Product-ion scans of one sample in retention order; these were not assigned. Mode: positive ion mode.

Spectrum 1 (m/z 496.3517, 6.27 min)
104.1079:366 125.0003:68 166.0659:34 184.0740:999 185.0778:57 236.1499:43 258.1102:40 313.2743:47 314.2821:39 478.3274:60 479.3401:33

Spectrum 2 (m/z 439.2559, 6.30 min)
93.0722:363 95.0796:441 123.0419:298 135.0015:396 145.0149:311 165.1227:415 167.1091:675 184.0595:396 196.0168:285 199.1134:318 241.1504:350 267.1152:266 269.1558:376 279.1396:285 291.0172:279 305.2179:285 305.7431:558 306.1190:272 309.2083:357 315.1198:610 319.8565:512 320.9109:344 329.9612:473 339.4128:272 346.9224:266 349.1947:272 353.0768:298 365.2035:999 368.1856:266 372.9783:415 382.8668:272 386.8491:337 399.1779:363 402.1935:357 437.2080:305 437.2511:370

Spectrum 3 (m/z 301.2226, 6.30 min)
91.0567:231 103.0551:150 105.0720:620 106.0686:153 107.0846:229 110.9755:157 115.0544:155 117.0692:975 117.0908:167 119.0825:246 124.9977:180 129.0690:155 131.0863:999 133.1023:546 141.0805:204 143.0886:140 144.0627:160 144.0937:145 145.1019:487 147.1190:194 149.0958:165 149.1354:180 155.0915:172 157.1001:170 159.1163:251 161.1344:150 164.9514:150 169.0741:241 170.1082:175 173.1396:229 174.1027:150 180.9542:143 184.0784:394 209.1325:199 216.9519:140 240.1070:148

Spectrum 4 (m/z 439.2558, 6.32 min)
109.0593:514 149.0594:571 177.1356:657 188.0881:999 197.1134:714 216.9197:757 221.1166:600 233.1123:571 235.1281:500 241.0701:642 242.9153:842 243.1284:799 258.9501:700 266.2937:814 279.2893:571 281.1683:571 285.0559:557 297.1741:557 300.8666:657 303.8912:714 310.9115:714 315.1142:842 323.8768:557 324.9091:486 339.2039:657 340.8700:785 357.1760:685 363.7617:600 365.2106:500 365.8561:486 371.1588:671 379.1541:842 391.1472:685 405.2245:728 417.1045:571 437.2331:642

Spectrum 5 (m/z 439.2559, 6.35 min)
155.0099:50 266.2849:999 267.2881:307 268.2940:45 284.2957:208 285.2982:81 364.2573:107

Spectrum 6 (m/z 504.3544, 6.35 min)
104.1076:174 146.9801:72 322.7888:40 445.2691:999 446.2743:244 447.2791:56 467.3595:34

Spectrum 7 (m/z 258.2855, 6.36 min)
94.9788:90 102.9235:117 104.1076:128 107.9978:119 112.9912:217 118.9213:577 119.9315:128 120.9515:96 132.0876:102 133.0340:115 136.9317:999 142.9541:100 144.9814:88 149.9427:128 154.9428:290 162.9471:378 171.1194:96 172.9527:265 175.0019:105 175.9536:96 176.9449:113 180.9608:102 190.9785:130 191.0638:90 193.9627:96 194.9678:94 196.9429:117 197.0072:96 198.9716:161 199.0768:96 204.8919:119 207.9829:125 210.9611:132 214.9894:117 231.0808:90 252.9578:115

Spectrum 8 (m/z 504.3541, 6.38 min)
104.1071:205 146.9823:34 445.2679:999 446.2710:236

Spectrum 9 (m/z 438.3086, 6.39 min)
142.0275:42 155.0101:87 266.2850:999 267.2877:224 284.2954:202 285.3014:46 364.2642:40 420.2901:34 438.3047:31

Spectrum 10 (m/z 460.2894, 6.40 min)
120.9652:110 121.0632:113 124.0906:148 145.9995:137 147.0037:118 154.9454:132 164.0122:137 171.1169:137 176.9909:666 177.0338:118 177.2006:148 195.0079:150 230.9993:191 245.0727:212 258.1566:150 297.9810:140 311.1082:132 320.8683:150 321.8922:118 327.1407:150 331.1155:150 337.2825:204 338.1273:132 338.2847:140 340.8922:150 342.8866:196 380.9069:115 381.6919:188 401.2364:137 412.8317:142 417.2429:999 418.2394:134 419.2453:137 421.2525:118 439.7837:115 451.2004:118

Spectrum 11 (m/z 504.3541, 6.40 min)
104.1069:226 124.0773:87 146.9796:159 165.1356:75 166.9641:87 175.9194:91 177.0907:126 204.0042:71 209.0837:65 223.0177:88 224.0025:65 239.0967:78 262.0241:71 292.1354:69 302.8999:87 305.0338:73 307.1229:75 307.8766:73 335.2169:63 359.2477:78 367.9071:71 390.2307:71 395.8689:82 399.1940:72 401.1726:82 401.2357:98 435.2256:101 442.2662:78 443.2475:87 443.3257:78 445.2687:999 446.2766:294 447.2731:91 459.0250:79 488.0326:69 502.2473:75

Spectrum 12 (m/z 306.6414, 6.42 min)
95.0874:288 102.0230:325 107.0835:479 108.0888:270 114.9690:283 120.0339:316 129.0405:260 136.0626:530 136.9327:999 142.0489:270 143.0802:256 146.0713:293 147.0157:256 153.0584:302 154.0226:283 154.9431:256 159.0722:251 160.0753:274 161.0863:316 164.1064:279 172.9464:274 173.0250:274 181.0371:358 184.0750:818 185.0760:256 189.0746:274 192.9537:414 210.9734:446 211.1201:270 214.9572:349 215.9212:260 223.9576:288 227.0507:279 228.8867:288 240.1049:390 242.9865:251

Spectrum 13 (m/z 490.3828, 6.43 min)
104.1079:999 112.9888:104 123.0396:127 132.1068:177 135.0027:182 160.1005:141 171.0569:143 173.0146:104 193.0827:127 221.1165:117 231.0505:133 235.1066:117 245.0872:135 277.1150:133 290.1792:133 293.1735:135 304.1340:122 305.6665:133 314.2645:141 319.2231:107 326.1082:133 333.2701:127 334.1558:141 335.3150:135 339.1194:117 367.1246:146 372.2137:179 375.2299:112 383.0965:120 383.2250:114 403.1558:120 403.2797:133 426.8543:112 429.2630:151 433.2968:107 468.8665:172

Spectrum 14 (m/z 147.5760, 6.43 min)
91.0557:46 99.8914:58 107.0729:40 118.0537:50 120.0892:37 121.0916:54 122.0945:40 123.9634:87 132.0693:39 133.9673:33 134.0113:31 134.0981:214 135.1047:999 144.8927:37

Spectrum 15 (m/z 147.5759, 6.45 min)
104.0085:33 106.0669:33 116.9340:40 120.0836:88 122.0944:31 123.9625:69 124.9897:35 125.9752:36 128.9636:37 129.0676:31 133.9572:41 134.0964:132 135.1049:999 135.1772:32 137.0765:49

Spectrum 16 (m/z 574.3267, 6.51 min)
98.9851:165 104.1071:141 106.0497:198 124.9995:92 131.0853:91 133.0991:65 137.0965:84 142.0511:60 145.1020:58 145.1250:58 147.1169:54 155.0097:132 159.1157:94 161.1268:58 171.1229:59 173.0212:321 173.1334:107 177.1301:54 184.0742:308 185.1267:62 186.0165:57 189.1631:76 191.1779:73 206.1984:56 217.1937:83 259.2019:62 260.0557:89 293.2141:62 297.2589:107 315.2702:126 323.1389:54 389.0201:56 389.3058:999 390.3085:225 402.3034:197 443.2537:62

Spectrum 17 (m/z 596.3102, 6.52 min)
133.1073:100 176.9915:151 184.0754:125 189.1592:90 189.9895:113 207.9988:472 209.0056:109 257.1212:94 273.1600:100 279.1226:113 288.9205:121 312.2002:113 325.3321:125 351.1568:111 371.2119:96 372.2210:109 378.0568:121 389.2996:151 390.3014:100 408.1658:121 411.2110:128 411.2958:184 429.2893:92 435.8270:104 438.8443:92 448.2242:96 453.8073:115 455.2117:100 473.3237:90 491.2534:192 491.3611:109 509.2652:999 510.2609:217 510.2965:88 521.2712:104 594.3638:88

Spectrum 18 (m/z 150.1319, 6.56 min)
106.0657:37 107.0731:77 120.0809:167 134.0973:594 135.1049:999 136.1081:135 150.1289:135

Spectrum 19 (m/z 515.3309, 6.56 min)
147.0760:547 153.0929:999 169.0766:534 177.1620:725 183.0860:616 184.0756:465 186.0421:547 235.0975:876 258.9372:452 259.0877:479 263.1171:629 264.2352:670 277.1680:493 290.1724:725 301.2014:506 312.9500:493 313.2775:767 337.2128:452 353.2687:752 355.1664:602 355.2114:479 366.0578:739 369.2249:561 376.9204:479 386.3833:890 390.8164:711 408.1984:808 415.8087:670 418.8620:602 432.8164:520 447.3067:588 450.1523:452 471.2871:506 485.8145:547 505.5035:479 513.2559:452

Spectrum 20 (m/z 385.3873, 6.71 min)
127.0341:82 149.1031:79 151.0364:76 154.0499:43 170.0797:53 183.0646:79 184.0730:47 191.1051:66 203.0927:74 224.2318:55 226.0324:47 226.8979:66 227.9874:67 229.0223:75 257.0513:41 267.2622:58 285.1433:70 299.1246:94 301.9031:71 304.8877:50 307.8102:66 310.2171:56 324.3267:999 325.3322:245 326.3345:109 327.4070:56 334.8744:94 342.2529:76 355.1778:74 383.2057:46 383.2837:48

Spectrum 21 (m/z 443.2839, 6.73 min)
121.0982:568 137.1372:519 151.0731:402 154.8884:402 189.0200:421 193.0883:745 193.1243:382 243.0208:627 255.1278:402 292.8603:353 302.9137:529 307.1577:343 315.1098:490 315.3912:323 315.7023:294 317.1331:421 318.1327:343 319.8815:314 326.9247:470 329.0659:549 331.1664:441 365.1367:431 365.2170:588 369.2519:353 372.1678:294 372.7363:304 375.1608:411 383.1496:549 383.1776:617 397.8511:470 401.1725:382 402.1860:510 419.1711:999 420.1952:362 427.2782:529 437.1892:411

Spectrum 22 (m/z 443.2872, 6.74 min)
95.0855:600 127.1126:530 149.1347:382 159.1275:495 165.1252:417 189.0201:330 203.0558:504 229.1216:426 236.0628:617 256.9109:348 269.1362:417 281.1682:313 311.1466:408 313.8943:321 315.1190:452 317.1359:521 323.1465:434 325.8819:417 336.8584:348 338.1015:295 338.1673:330 341.0206:391 357.2022:321 358.8666:443 365.2321:408 366.1568:295 369.2546:452 370.1855:295 378.8199:512 383.1667:999 391.9780:426 395.2433:374 401.1751:400 403.1799:330 437.1994:400 441.2161:313

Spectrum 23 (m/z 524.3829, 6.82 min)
104.1075:200 105.1114:56 107.9274:34 123.0418:35 125.0015:60 173.0877:31 184.0744:999 184.1160:39 185.0777:44 197.9915:33 222.9935:31 258.1088:53 265.1383:37 302.9099:32 311.2902:30 330.8691:31 353.1138:30 387.1964:32 402.9278:49 427.1213:42 443.9832:32 505.6686:36 506.3592:72 507.3688:37

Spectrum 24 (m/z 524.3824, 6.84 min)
104.1066:418 105.1093:63 135.1146:51 154.0299:45 156.0768:59 165.8444:46 173.0206:59 184.0733:999 185.0741:90 186.0789:46 192.9387:54 224.0407:55 240.9986:51 251.1283:48 265.0443:46 270.3190:53 281.0944:49 319.1730:53 330.9594:45 341.3049:235 342.3209:110 351.1157:47 354.3001:112 392.2888:73 395.4682:49 413.2474:54 414.7903:46 416.8396:46 428.8956:64 458.7981:55 463.3448:55 506.3574:45 507.3606:59 508.3616:54 521.3211:53 524.3753:251

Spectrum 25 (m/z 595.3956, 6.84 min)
184.0754:796 226.9545:781 239.1270:874 243.9426:781 270.3321:702 292.2335:984 299.8763:781 309.1624:968 323.1711:671 331.1731:859 340.1680:671 354.1465:578 371.1620:781 373.2391:593 380.8945:765 389.3105:578 393.0538:843 397.2274:656 398.8593:593 411.8973:734 454.8550:640 458.8109:874 463.3020:609 468.2284:999 470.8503:546 495.3083:578 518.2132:562 533.3080:921 535.3735:702 541.1819:890 546.8868:765 555.2914:609 572.8787:859 577.1450:765 578.2116:859 593.2219:859

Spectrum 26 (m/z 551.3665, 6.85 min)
159.1097:636 184.0725:999 184.1510:414 200.0972:392 205.0899:444 207.9941:392 230.9353:303 247.1734:385 270.3124:325 271.1507:444 275.2691:377 280.2009:340 283.1200:333 291.1322:325 303.1280:377 309.1799:303 325.1884:333 326.1006:303 335.1798:392 341.3026:318 350.8808:429 367.1395:311 367.3158:399 368.3123:289 379.1758:311 392.8566:422 398.8354:392 405.1518:311 425.2107:311 437.2407:348 442.5017:451 444.3562:422 462.2660:348 469.2538:325 490.3160:318 519.3101:399

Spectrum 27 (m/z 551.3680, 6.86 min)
95.0097:657 133.9697:592 134.9412:855 137.9679:999 140.9597:605 176.9950:841 184.0697:736 194.9369:697 203.1122:526 208.0084:684 214.1117:710 223.0826:670 230.1104:473 237.1063:670 262.9296:881 276.9424:526 313.1609:487 323.1890:657 325.1705:749 327.1221:473 333.8949:500 341.2994:500 364.2851:605 368.3187:500 368.9607:618 369.2130:473 370.8745:539 373.2968:473 377.2021:539 379.1603:841 384.2265:500 424.8210:578 463.8505:473 467.5439:487 534.2920:710 549.3210:697

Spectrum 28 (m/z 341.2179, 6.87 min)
103.0850:151 104.1120:156 107.0875:141 109.0612:138 111.0430:238 113.0517:156 121.1042:143 133.1072:166 136.0879:100 137.0605:999 138.0638:98 139.0336:95 143.0848:135 147.1181:143 149.1005:141 161.0965:141 162.0983:115 178.1406:146 180.9593:118 181.1039:105 185.0190:85 185.1300:118 185.8672:148 189.1236:133 197.0488:93 206.8991:113 206.9306:100 213.1198:115 214.9278:188 216.1520:153 217.0336:90 220.0167:95 235.9188:158 249.1876:151 280.9576:115 339.1777:105

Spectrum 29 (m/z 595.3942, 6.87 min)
90.9759:780 122.0591:723 193.0853:551 207.1024:493 228.9346:712 231.1168:493 262.8618:493 270.3288:528 275.1635:517 289.1018:493 295.1529:493 300.8696:448 306.1674:448 313.1222:448 343.2033:493 354.1840:608 363.2148:608 367.2196:654 374.9174:861 375.2450:608 393.1761:493 401.2077:528 413.2718:528 423.1327:493 430.8721:493 445.2335:459 445.8594:436 453.8794:563 479.8405:574 491.2948:448 493.3658:620 494.8035:999 500.1700:620 515.1507:631 527.2724:689 591.1078:563

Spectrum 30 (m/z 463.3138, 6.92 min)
158.9643:184 162.9408:147 172.0760:217 172.9622:147 188.0719:170 210.1265:236 251.1349:217 269.3058:155 272.1415:199 282.9160:147 286.3003:147 294.3159:999 303.9638:225 304.8944:147 305.1864:170 305.8543:210 307.1713:199 312.3252:203 313.2104:158 313.3197:229 320.0841:210 321.0711:181 324.8909:188 331.0430:210 335.2098:170 347.2520:217 348.8412:192 351.2279:155 388.1455:195 392.2927:343 397.2357:214 415.2974:162 428.1668:151 443.2456:155 448.3318:203 461.3170:184

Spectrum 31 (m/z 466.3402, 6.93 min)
98.1054:37 155.0116:117 183.0968:34 237.1189:39 249.2588:32 294.2786:33 294.3164:999 295.3193:243 296.7762:42 298.9194:45 312.3256:192 313.3307:33 314.3420:35 354.8852:31 392.2974:83 393.2635:30 394.2943:33 448.3232:50 449.2619:33 463.3092:80 464.3113:58

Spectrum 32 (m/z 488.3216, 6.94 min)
127.1440:97 145.9944:149 171.0829:77 176.9933:560 177.9948:89 181.0800:91 186.8020:91 195.0022:194 215.1061:136 240.1039:120 240.9108:101 286.8766:72 291.2685:91 308.9005:87 315.8082:95 322.8139:93 338.8813:116 363.2532:95 365.2972:122 366.3015:95 371.8568:126 372.1831:93 373.2073:114 388.1222:130 391.3360:130 420.1746:103 427.2604:130 428.2535:114 429.1436:74 431.2281:108 445.2665:999 446.2691:87 447.2746:118 471.3088:89 485.3366:74 488.3220:77

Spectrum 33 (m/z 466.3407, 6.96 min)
98.0936:37 98.9859:58 155.0110:92 198.0538:34 294.3154:999 295.3186:338 296.3251:35 312.3269:360 313.3347:113 352.8937:37 392.2959:40 393.2979:38 448.3177:47 463.3286:31 464.3024:43

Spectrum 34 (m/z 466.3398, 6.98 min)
107.9669:106 132.9905:176 135.0780:119 155.0174:150 165.0948:88 177.0114:145 194.9375:99 202.9313:141 221.0813:132 249.1461:130 256.8985:99 263.2014:92 266.2874:110 267.2658:103 268.9603:103 294.3156:999 295.3168:141 312.3305:231 313.3484:108 316.0811:95 320.8970:108 339.1896:101 345.1866:92 353.2380:114 354.8595:97 387.0649:143 392.3135:123 392.8300:110 393.2837:128 405.2497:99 420.8935:125 424.1579:90 463.2776:97 463.3333:110 464.2759:167 466.3415:92

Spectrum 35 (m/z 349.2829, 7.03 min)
91.0539:66 95.0836:72 107.0877:52 109.0635:74 109.0781:34 109.0988:60 116.9342:66 119.0831:61 121.1048:50 123.0824:133 131.0832:41 133.1006:158 135.0964:68 137.0977:63 164.1499:66 165.1314:83 168.1490:61 175.1100:64 177.1675:57 179.1434:999 180.1471:119 185.1114:70 192.1478:48 193.1694:58 205.1513:53 214.1587:48 217.1161:51 229.1669:56 231.1808:56 235.8978:57 277.2312:34 293.2171:47 320.8932:72 321.9672:73 329.1596:48 332.2611:49

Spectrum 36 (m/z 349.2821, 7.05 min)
93.0711:92 97.0692:63 100.0824:84 105.0686:68 109.0646:240 112.0830:99 119.0525:68 119.0883:77 121.0652:65 122.1054:74 123.0811:999 123.1147:101 124.0853:87 135.0615:84 135.0792:86 137.0975:251 137.1324:98 145.0983:99 147.1192:83 149.0995:96 149.1370:81 151.1243:93 159.1123:80 165.1277:63 179.0556:80 179.1422:899 180.1441:168 193.1618:86 213.8964:74 233.1880:68 233.9910:77 239.0902:86 243.1384:96 244.0329:69 293.2140:209 307.2375:92

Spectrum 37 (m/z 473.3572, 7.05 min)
111.0446:590 111.0803:666 153.0903:802 207.0739:696 215.0914:681 221.1223:742 224.9056:469 232.9267:681 247.0391:878 250.9046:999 261.1514:772 281.1013:953 291.1528:605 291.2207:515 291.2649:953 301.1460:545 303.1801:802 319.8420:666 334.9032:605 337.8304:772 345.0712:515 346.8517:575 394.2268:832 406.2383:515 410.3884:817 413.2760:605 417.2716:666 418.3161:636 423.1698:530 428.2285:484 446.3052:605 451.8637:515 455.2332:711 457.2039:651 457.3374:515 471.2998:605

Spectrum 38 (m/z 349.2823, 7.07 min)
95.0476:139 105.0698:132 107.0847:144 109.0644:130 109.0801:134 109.1009:148 119.0852:229 121.0997:335 123.0805:999 124.0850:151 126.0982:115 129.0925:130 133.0992:276 137.0626:118 137.1022:184 140.1158:125 145.0988:207 147.1195:144 148.1230:120 149.1006:118 149.1396:122 150.1035:158 161.1321:120 165.1278:115 175.1151:181 179.1426:554 180.1479:130 189.1608:181 221.0899:130 264.2094:155 268.8816:139 283.1573:174 289.2477:134 293.2121:659 295.2241:144 331.2460:122

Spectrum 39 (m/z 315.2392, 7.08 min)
91.0583:191 93.0722:292 95.0843:255 105.0698:414 107.0844:302 109.0718:188 115.0557:411 116.0612:280 117.0702:793 119.0880:483 121.1013:275 129.0701:280 131.0858:828 133.1012:652 134.9783:154 135.1148:196 143.0853:146 145.1002:999 147.1147:481 155.0568:183 157.1010:206 158.1038:320 159.1161:357 169.0986:228 171.1146:151 173.1313:441 175.1520:169 179.0904:149 183.1170:151 185.1346:305 187.1086:151 187.1466:159 189.1233:164 199.1139:295 207.1170:154 223.1691:151

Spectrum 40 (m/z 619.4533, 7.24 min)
107.9708:730 120.9645:872 158.9642:666 169.0843:777 192.0856:935 221.1075:697 237.0850:904 276.9392:650 279.1194:777 279.1593:777 289.1798:682 317.1037:809 346.2774:682 361.1703:523 366.9529:650 373.2086:539 384.8277:809 413.2598:713 421.2070:999 425.2438:587 430.2571:539 447.8579:491 466.8301:507 490.2899:476 494.7905:713 502.7774:777 519.8321:571 522.4696:618 540.0210:618 543.3604:761 544.7531:666 559.2851:587 567.0351:777 575.2440:618 604.4008:824 616.2150:666

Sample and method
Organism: Acropora yongei
Mass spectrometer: maXis
Study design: Acropora yongei corals were examined for changes in platelet-activating factor (PAF) and related lipids under tissue growth, shading versus higher UV light, and competitive interactions.
Method: C18 UPLC, positive ESI, maXis Q-TOF
Extract: 70% methanol
Material: coral tissue extract
Study: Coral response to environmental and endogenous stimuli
